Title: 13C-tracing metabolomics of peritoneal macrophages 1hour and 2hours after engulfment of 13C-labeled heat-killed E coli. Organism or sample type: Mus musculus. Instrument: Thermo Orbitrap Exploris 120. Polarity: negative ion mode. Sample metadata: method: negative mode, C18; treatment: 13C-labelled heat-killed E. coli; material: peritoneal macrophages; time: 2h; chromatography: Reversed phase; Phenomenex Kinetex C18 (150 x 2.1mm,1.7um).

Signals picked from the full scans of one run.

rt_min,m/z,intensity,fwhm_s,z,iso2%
0.57,110.985,1.7e5,1,-,-
0.57,207.015,1.7e5,2,-,-
0.57,152.996,1.6e5,2,-,-
0.57,254.913,1.6e5,1,-,-
0.57,268.870,1.5e5,2,-,-
0.57,99.009,1.5e5,2,-,-
0.57,75.009,1.4e5,5,-,-
0.57,99.926,1.4e5,2,-,-
0.57,156.866,1.3e5,3,-,-
0.57,646.696,1.3e5,2,-,-
0.57,215.869,1.2e5,2,-,-
0.57,431.036,1.2e5,2,-,-
0.57,267.072,1.2e5,2,-,-
0.57,236.078,1.2e5,2,-,-
0.57,180.900,1.2e5,3,-,-
0.57,119.035,1.1e5,2,-,-
0.57,343.098,1.1e5,1,-,-
0.57,344.075,1.1e5,1,-,-
0.57,510.086,1.0e5,2,-,-
0.57,131.035,1.0e5,2,-,-
0.57,73.029,8.9e4,6,-,-
0.57,72.993,8.9e4,2,-,-
0.57,378.098,8.9e4,1,-,-
0.57,151.874,8.5e4,3,-,-
0.57,225.110,8.5e4,1,-,-
0.57,273.002,8.2e4,2,-,-
0.57,114.020,7.7e4,4,-,-
0.57,234.021,7.6e4,2,-,-
0.57,199.001,7.4e4,2,-,-
0.57,256.094,7.1e4,2,-,-
0.57,487.251,7.1e4,3,-,-
0.57,247.033,6.7e4,2,-,-
0.58,80.917,6.7e5,12,-,-
0.58,162.839,5.7e5,3,-,-
0.58,87.009,5.4e5,3,-,-
0.58,206.870,5.1e5,2,-,-
0.58,163.840,5.0e5,1,-,-
0.58,165.837,4.8e5,1,-,-
0.58,322.045,4.2e5,2,1,-
0.58,146.867,3.4e5,2,-,-
